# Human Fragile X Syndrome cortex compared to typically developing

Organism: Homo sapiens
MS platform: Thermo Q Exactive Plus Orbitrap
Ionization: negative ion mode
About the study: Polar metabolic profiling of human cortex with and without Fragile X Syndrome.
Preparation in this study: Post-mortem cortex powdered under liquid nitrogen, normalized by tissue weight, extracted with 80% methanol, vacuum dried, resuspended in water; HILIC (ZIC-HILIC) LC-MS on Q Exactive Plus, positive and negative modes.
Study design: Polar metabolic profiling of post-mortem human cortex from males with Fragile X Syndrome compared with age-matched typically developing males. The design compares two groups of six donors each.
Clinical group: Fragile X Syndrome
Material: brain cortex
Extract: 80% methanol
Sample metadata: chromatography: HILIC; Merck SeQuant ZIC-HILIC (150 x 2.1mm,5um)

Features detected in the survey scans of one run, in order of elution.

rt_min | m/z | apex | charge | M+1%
11.49 | 186.078 | 3.5e4 | - | -
11.49 | 110.035 | 3.4e4 | - | -
11.51 | 216.135 | 9.4e4 | - | -
11.51 | 251.029 | 4.4e4 | - | -
11.51 | 89.020 | 3.6e4 | - | -
11.54 | 305.048 | 1.8e5 | - | -
11.54 | 171.062 | 3.7e4 | - | -
11.54 | 201.113 | 3.0e4 | - | -
11.54 | 94.029 | 2.8e4 | - | -
11.56 | 251.041 | 1.4e5 | 1 | 6
11.56 | 87.044 | 9.1e4 | - | -
11.56 | 186.114 | 3.4e4 | - | -
11.59 | 285.155 | 2.8e5 | 1 | 11
11.59 | 306.077 | 1.9e5 | - | -
11.59 | 273.024 | 4.2e4 | - | -
11.59 | 303.153 | 2.8e4 | - | -
11.59 | 116.958 | 2.8e4 | - | -
11.59 | 229.065 | 4.4e4 | - | -
11.61 | 132.085 | 1.2e5 | - | -
11.61 | 422.088 | 1.0e5 | 1 | 15
11.61 | 189.072 | 6.0e4 | - | -
11.61 | 171.074 | 5.1e4 | - | -
11.61 | 131.070 | 2.8e4 | - | -
11.66 | 114.055 | 2.6e5 | - | -
11.66 | 164.115 | 3.5e4 | - | -
11.68 | 74.023 | 1.4e5 | - | -
11.68 | 89.020 | 4.3e4 | - | -
11.68 | 117.055 | 3.5e4 | - | -
11.71 | 90.970 | 1.6e5 | - | -
11.71 | 169.085 | 2.9e4 | - | -
11.73 | 404.131 | 2.2e5 | 1 | 16
11.73 | 137.035 | 2.8e4 | - | -
11.76 | 118.040 | 6.2e4 | - | -
11.76 | 157.051 | 5.3e4 | - | -
11.76 | 134.035 | 4.6e4 | - | -
11.81 | 131.090 | 8.2e4 | - | -
11.85 | 129.018 | 2.0e5 | - | -
11.85 | 390.116 | 8.5e4 | - | -
11.90 | 302.052 | 2.9e4 | - | -
11.90 | 304.061 | 2.8e4 | - | -
11.90 | 103.058 | 2.8e4 | - | -
11.93 | 131.035 | 1.1e5 | - | -
11.93 | 120.056 | 9.6e4 | - | -
11.93 | 176.941 | 9.0e4 | - | -
11.93 | 130.040 | 8.2e4 | - | -
11.93 | 157.051 | 8.1e4 | - | -
11.93 | 140.965 | 6.9e4 | - | -
11.93 | 105.045 | 5.1e4 | - | -
11.93 | 89.026 | 3.4e4 | - | -
11.93 | 189.077 | 2.8e4 | - | -
11.95 | 244.167 | 2.1e5 | - | -
11.95 | 159.113 | 1.5e5 | - | -
11.95 | 188.939 | 4.2e4 | - | -
11.95 | 376.100 | 3.8e4 | - | -
11.95 | 194.905 | 3.1e4 | - | -
11.97 | 166.053 | 2.8e5 | - | -
11.97 | 143.107 | 2.5e5 | - | -
11.97 | 85.028 | 2.2e5 | - | -
11.97 | 579.028 | 8.4e4 | - | -
11.97 | 136.051 | 5.4e4 | - | -
11.97 | 192.919 | 4.0e4 | - | -
11.97 | 132.983 | 3.4e4 | - | -
11.97 | 150.066 | 3.2e4 | - | -
11.97 | 124.051 | 2.9e4 | - | -
11.98 | 543.952 | 8.3e4 | 1 | 28
12.00 | 74.992 | 1.5e5 | - | -
12.00 | 115.003 | 6.4e4 | - | -
12.00 | 134.959 | 3.8e4 | - | -
12.00 | 81.044 | 3.2e4 | - | -
12.00 | 245.170 | 2.8e4 | - | -
12.02 | 521.984 | 2.1e5 | 1 | 12
12.02 | 120.995 | 5.0e4 | - | -
12.02 | 116.927 | 2.8e4 | - | -
12.05 | 198.923 | 4.0e4 | - | -
12.07 | 204.033 | 3.0e4 | - | -
12.10 | 286.912 | 3.8e4 | - | -
12.15 | 208.934 | 9.0e4 | - | -
12.15 | 204.913 | 4.6e4 | - | -
12.17 | 166.053 | 2.5e5 | 1 | 9
12.17 | 162.959 | 7.1e4 | - | -
12.17 | 81.044 | 3.5e4 | - | -
12.17 | 156.894 | 2.9e4 | - | -
12.19 | 194.939 | 5.5e4 | - | -
12.19 | 246.930 | 4.2e4 | - | -
12.19 | 228.932 | 4.0e4 | - | -
12.19 | 160.892 | 3.6e4 | - | -
12.19 | 148.961 | 3.5e4 | - | -
12.22 | 196.928 | 4.8e4 | - | -
12.22 | 224.916 | 4.7e4 | - | -
12.22 | 411.090 | 3.9e4 | - | -
12.22 | 210.931 | 3.2e4 | - | -
12.24 | 132.867 | 8.9e4 | - | -
12.24 | 485.200 | 7.3e4 | 1 | 28
12.24 | 158.943 | 6.6e4 | - | -
12.24 | 139.006 | 4.0e4 | - | -
12.24 | 159.893 | 3.2e4 | - | -
12.24 | 222.915 | 3.1e4 | - | -
12.27 | 134.864 | 4.1e4 | - | -
12.32 | 90.970 | 1.7e5 | - | -
12.32 | 180.957 | 8.1e4 | - | -
12.32 | 96.959 | 7.9e4 | - | -
12.32 | 320.851 | 3.1e4 | - | -
12.34 | 107.035 | 2.6e5 | - | -
12.34 | 121.040 | 1.2e5 | - | -
12.34 | 91.029 | 8.6e4 | - | -
12.34 | 83.024 | 8.1e4 | - | -
12.34 | 122.035 | 7.6e4 | - | -
12.34 | 148.051 | 7.3e4 | - | -
12.34 | 315.849 | 5.9e4 | - | -
12.34 | 134.035 | 5.6e4 | - | -
12.34 | 150.066 | 4.9e4 | - | -
12.34 | 110.023 | 4.2e4 | - | -
12.34 | 162.066 | 3.7e4 | - | -
12.34 | 175.062 | 3.4e4 | - | -
12.34 | 110.035 | 3.1e4 | - | -
12.34 | 314.848 | 3.0e4 | - | -
12.34 | 186.078 | 2.9e4 | - | -
12.34 | 124.050 | 2.9e4 | - | -
12.36 | 238.870 | 1.8e5 | - | -
12.36 | 234.872 | 1.7e5 | - | -
12.36 | 318.848 | 6.7e4 | - | -
12.36 | 162.893 | 4.4e4 | - | -
12.36 | 317.849 | 3.2e4 | - | -
12.36 | 201.077 | 3.0e4 | - | -
12.36 | 189.077 | 2.8e4 | - | -
12.37 | 242.873 | 1.0e5 | - | -
12.37 | 316.848 | 5.7e4 | - | -
12.39 | 143.107 | 2.1e5 | - | -
12.39 | 114.018 | 3.0e4 | - | -
12.41 | 237.871 | 1.8e5 | - | -
12.41 | 189.003 | 1.3e5 | - | -
12.41 | 236.870 | 1.1e5 | - | -
12.41 | 239.871 | 1.0e5 | - | -
12.41 | 125.096 | 2.8e4 | - | -
12.42 | 240.871 | 2.4e5 | - | -
12.44 | 88.039 | 2.5e5 | - | -
12.44 | 110.023 | 1.2e5 | - | -
12.44 | 131.034 | 6.9e4 | - | -
12.44 | 147.067 | 5.2e4 | - | -
12.44 | 350.110 | 3.4e4 | - | -
12.44 | 95.024 | 3.1e4 | - | -
12.44 | 100.039 | 2.8e4 | - | -
12.44 | 312.850 | 4.0e4 | - | -
12.46 | 121.051 | 6.2e4 | - | -
12.46 | 125.899 | 2.8e4 | - | -
12.49 | 252.133 | 6.7e4 | - | -
12.49 | 482.094 | 3.1e4 | - | -
12.51 | 116.070 | 3.0e5 | - | -
12.51 | 404.117 | 1.4e5 | 1 | 18
12.51 | 398.239 | 5.9e4 | - | -
12.53 | 186.160 | 3.4e4 | - | -
12.56 | 219.066 | 4.3e4 | - | -
12.56 | 216.135 | 2.9e4 | - | -
12.58 | 203.088 | 1.1e5 | - | -
12.58 | 440.009 | 3.7e4 | 1 | 24
12.58 | 502.014 | 3.4e4 | - | -
12.59 | 663.116 | 4.1e4 | - | -
12.61 | 216.051 | 1.5e5 | - | -
12.61 | 284.041 | 1.0e5 | 1 | 13
12.61 | 358.019 | 6.0e4 | - | -
12.61 | 238.128 | 4.9e4 | - | -
12.61 | 461.990 | 4.4e4 | 1 | 31
12.61 | 447.942 | 2.9e4 | - | -
12.61 | 533.174 | 5.6e4 | - | -
12.61 | 510.118 | 4.1e4 | 1 | 41
12.63 | 123.044 | 1.8e5 | 1 | 11
12.63 | 111.008 | 9.9e4 | - | -
12.63 | 331.184 | 7.5e4 | - | -
12.63 | 196.061 | 7.2e4 | - | -
12.63 | 462.004 | 6.9e4 | - | -
12.63 | 172.061 | 6.2e4 | - | -
12.63 | 440.022 | 5.6e4 | 1 | 19
12.63 | 488.138 | 3.7e4 | - | -
12.63 | 128.526 | 3.5e4 | - | -
12.63 | 371.176 | 3.3e4 | 1 | 23
12.63 | 380.001 | 2.8e4 | - | -
12.65 | 94.992 | 9.7e4 | - | -
12.65 | 364.026 | 9.5e4 | - | -
12.65 | 159.527 | 8.5e4 | - | -
12.65 | 146.094 | 5.0e4 | - | -
12.65 | 424.036 | 3.4e4 | - | -
12.65 | 155.107 | 3.1e4 | - | -
12.68 | 265.057 | 1.5e5 | - | -
12.68 | 131.034 | 5.8e4 | - | -
12.68 | 251.063 | 3.5e4 | - | -
12.68 | 483.987 | 3.2e4 | - | -
12.68 | 175.062 | 3.2e4 | - | -
12.68 | 526.097 | 3.1e4 | - | -
12.70 | 185.090 | 1.2e5 | - | -
12.70 | 202.942 | 4.8e4 | - | -
12.70 | 343.035 | 3.1e4 | - | -
12.73 | 165.018 | 1.0e5 | - | -
12.73 | 163.048 | 2.9e4 | - | -
12.73 | 336.899 | 3.5e4 | - | -
12.76 | 287.039 | 4.0e4 | - | -
12.78 | 185.077 | 6.3e4 | - | -
12.78 | 291.055 | 4.0e4 | - | -
12.78 | 243.081 | 5.9e4 | 1 | 20
12.80 | 124.051 | 3.1e4 | - | -
12.80 | 89.026 | 3.0e4 | - | -
